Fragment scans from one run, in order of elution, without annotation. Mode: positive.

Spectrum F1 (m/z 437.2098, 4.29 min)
'93.0757' '38'; '105.9418' '25'; '114.9698' '27'; '140.0160' '28'; '145.0315' '26'; '148.0550' '29'; '159.0901' '25'; '175.1424' '23'; '185.0854' '22'; '207.1879' '24'; '209.1174' '23'; '212.1618' '30'; '219.0612' '26'; '221.1221' '27'; '226.1189' '32'; '290.1674' '27'; '301.8256' '25'; '305.1123' '27'; '332.8447' '26'; '335.2272' '22'; '337.0808' '24'; '353.1702' '30'; '359.1420' '23'; '379.1654' '26'; '379.3476' '28'; '391.2465' '26'; '399.2427' '26'; '404.2009' '38'; '417.2525' '24'; '418.2756' '24'; '419.2509' '49'; '421.2215' '24'; '422.2473' '34'; '430.3257' '26'; '434.2250' '27'; '435.2655' '100'

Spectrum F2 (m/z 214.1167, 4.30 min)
'142.0770' '69'; '146.9962' '86'; '171.0705' '73'; '174.9921' '94'; '192.9902' '94'; '212.1703' '100'

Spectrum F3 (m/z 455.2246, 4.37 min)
'97.1004' '12'; '137.0596' '9'; '147.0395' '10'; '177.1098' '9'; '185.1312' '10'; '203.1425' '10'; '219.1375' '11'; '222.0787' '12'; '224.9828' '9'; '227.1043' '9'; '228.1281' '10'; '239.0964' '16'; '239.1266' '15'; '240.1253' '9'; '249.1490' '12'; '250.1490' '11'; '259.1523' '11'; '267.0904' '10'; '273.0527' '9'; '292.0822' '10'; '319.2041' '10'; '335.1575' '9'; '346.1437' '15'; '357.1303' '10'; '367.9984' '9'; '371.1548' '10'; '405.1372' '8'; '409.0724' '8'; '413.2756' '7'; '419.2708' '9'; '425.1635' '8'; '437.3221' '9'; '453.2105' '12'; '453.2399' '11'; '453.2932' '12'; '455.2242' '100'

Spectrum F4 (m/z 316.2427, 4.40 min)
'107.0468' '37'; '108.0519' '39'; '117.0813' '27'; '119.8856' '4'; '133.0722' '34'; '167.0674' '47'; '189.1280' '34'; '191.0130' '38'; '199.1727' '39'; '199.2415' '11'; '209.1518' '34'; '215.1405' '28'; '217.0803' '41'; '230.0230' '36'; '232.9875' '27'; '236.0934' '38'; '257.1781' '100'; '257.2529' '25'; '274.6964' '21'; '275.0429' '21'; '275.3103' '16'; '276.0273' '22'; '278.2073' '32'; '283.0917' '26'; '283.1736' '26'; '285.9989' '5'; '290.0724' '27'; '309.6692' '9'; '314.3270' '28'

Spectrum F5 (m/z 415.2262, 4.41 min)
'107.0859' '91'; '122.0252' '39'; '125.0935' '93'; '153.0659' '46'; '171.1044' '62'; '176.9538' '61'; '181.0436' '46'; '190.0570' '41'; '206.9186' '37'; '209.1202' '60'; '212.0979' '52'; '219.1024' '53'; '227.1279' '64'; '228.1284' '100'; '255.1664' '64'; '263.0921' '45'; '267.1069' '55'; '279.2440' '54'; '297.2342' '46'; '315.2910' '55'; '318.1386' '41'; '351.1272' '51'; '352.0901' '53'; '355.2264' '51'; '356.2211' '49'; '358.0113' '46'; '395.1770' '43'; '395.2047' '49'; '396.2459' '40'; '397.2251' '63'; '398.2414' '39'; '407.2876' '63'; '412.1418' '41'; '413.2051' '47'; '413.2714' '85'; '413.3305' '46'

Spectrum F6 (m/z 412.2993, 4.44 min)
'124.0851' '100'; '125.0980' '58'; '133.0838' '54'; '143.0861' '60'; '153.0883' '72'; '167.1084' '69'; '183.1118' '62'; '195.9210' '64'; '211.0328' '65'; '219.1202' '73'; '225.1086' '54'; '227.1586' '65'; '254.1454' '71'; '258.0421' '63'; '267.1006' '55'; '275.2015' '51'; '276.2061' '76'; '293.1107' '55'; '323.0420' '65'; '323.1708' '58'; '354.2633' '63'; '358.1546' '60'; '370.1707' '55'; '376.2492' '59'; '376.3264' '78'; '377.2265' '69'; '379.2624' '51'; '386.0754' '55'; '391.8727' '58'; '393.7148' '64'; '394.9913' '68'; '396.2422' '51'; '398.2255' '65'; '406.2081' '51'; '410.1595' '67'; '410.2964' '91'

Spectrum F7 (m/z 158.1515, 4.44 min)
'98.0284' '30'; '105.0996' '34'; '129.0533' '38'; '129.1324' '33'; '136.9969' '27'; '141.0021' '39'; '141.0919' '39'; '141.9647' '36'; '143.0204' '41'; '156.0996' '40'; '158.1521' '100'

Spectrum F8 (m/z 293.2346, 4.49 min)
'98.0934' '27'; '104.0270' '15'; '117.0663' '19'; '151.1049' '16'; '160.1326' '100'; '161.1350' '27'; '164.9621' '3'; '197.9514' '22'; '198.2287' '11'; '203.1059' '20'; '216.1840' '19'; '219.0494' '16'; '231.1262' '20'; '233.1456' '17'; '234.1130' '20'; '236.0751' '24'; '237.1926' '5'; '241.0857' '29'; '249.1588' '29'; '255.0489' '27'; '258.1860' '7'; '273.2208' '16'; '277.2173' '19'; '282.6968' '33'; '283.0684' '3'; '285.2893' '19'; '291.1514' '25'

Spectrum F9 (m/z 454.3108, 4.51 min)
'124.0805' '16'; '133.0793' '11'; '146.0929' '14'; '149.0959' '12'; '155.0975' '28'; '177.0441' '12'; '177.1116' '15'; '185.9449' '13'; '205.1249' '12'; '223.7700' '16'; '235.7880' '16'; '245.1386' '12'; '249.1433' '12'; '252.1081' '12'; '286.1778' '15'; '313.1078' '16'; '319.6673' '14'; '323.7437' '12'; '332.9177' '11'; '338.8011' '12'; '353.2342' '11'; '357.3682' '14'; '359.3159' '12'; '381.0982' '12'; '396.3653' '12'; '399.2988' '12'; '430.1279' '15'; '434.1078' '11'; '435.1824' '12'; '437.2524' '16'; '437.2899' '17'; '440.3499' '16'; '451.2647' '12'; '452.1830' '11'; '452.2439' '11'; '454.3175' '100'

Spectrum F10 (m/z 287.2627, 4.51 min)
'111.0412' '48'; '117.0901' '38'; '133.1069' '29'; '135.0033' '56'; '135.1143' '17'; '149.0837' '43'; '157.1333' '43'; '172.0249' '56'; '191.9827' '32'; '200.1671' '30'; '205.1135' '41'; '207.1365' '10'; '217.1363' '38'; '226.2241' '100'; '227.1978' '50'; '227.2243' '77'; '229.1247' '38'; '233.1337' '43'; '233.1854' '45'; '239.2878' '38'; '240.1907' '52'; '243.0119' '30'; '244.9922' '34'; '247.1244' '49'; '251.1200' '61'; '255.1572' '47'; '267.1561' '46'; '268.2143' '49'; '271.2246' '11'; '274.1792' '48'; '281.0865' '41'; '285.0645' '84'; '285.1086' '57'; '285.2791' '54'

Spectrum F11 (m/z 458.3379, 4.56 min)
'77.8789' '49'; '145.1249' '61'; '149.0909' '49'; '195.1028' '100'; '227.1315' '40'; '230.1499' '40'; '245.1400' '72'; '249.1807' '41'; '255.1601' '38'; '275.2311' '54'; '284.2213' '44'; '308.1477' '70'; '319.1618' '47'; '327.2154' '40'; '329.1804' '51'; '329.2923' '38'; '349.2056' '44'; '354.1133' '41'; '377.2495' '58'; '382.0697' '39'; '395.2206' '51'; '400.1220' '42'; '400.6676' '42'; '411.2010' '52'; '415.2750' '41'; '435.1238' '51'; '440.2372' '49'; '441.2144' '39'; '443.2316' '41'; '443.2609' '43'; '455.1913' '51'; '455.2406' '42'; '455.2958' '54'; '455.3300' '53'; '456.2405' '43'; '456.3287' '48'

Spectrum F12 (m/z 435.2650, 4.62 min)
'136.1364' '18'; '143.1085' '12'; '164.9290' '12'; '175.1161' '10'; '211.0820' '11'; '214.9102' '16'; '217.9992' '10'; '230.0927' '17'; '245.1603' '14'; '262.0281' '13'; '289.2225' '12'; '302.1336' '13'; '308.1583' '11'; '319.1976' '15'; '335.1399' '19'; '354.1397' '10'; '365.0728' '15'; '368.2396' '14'; '371.7155' '12'; '377.1454' '12'; '382.7549' '20'; '391.3057' '18'; '394.0901' '14'; '397.2492' '10'; '398.9010' '16'; '414.9508' '15'; '416.2938' '17'; '417.2852' '15'; '419.2634' '12'; '419.3082' '11'; '432.2022' '10'; '433.1668' '13'; '433.2489' '28'; '433.3159' '11'; '433.4485' '10'; '435.2683' '100'

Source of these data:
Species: Homo sapiens
Instrument: maXis
This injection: material: skin swab; method: electrospray ionization (positive), C18 reverse phase, maXis Impact; clinical group: healthy; extract: ethanol-water (1:1)
Study: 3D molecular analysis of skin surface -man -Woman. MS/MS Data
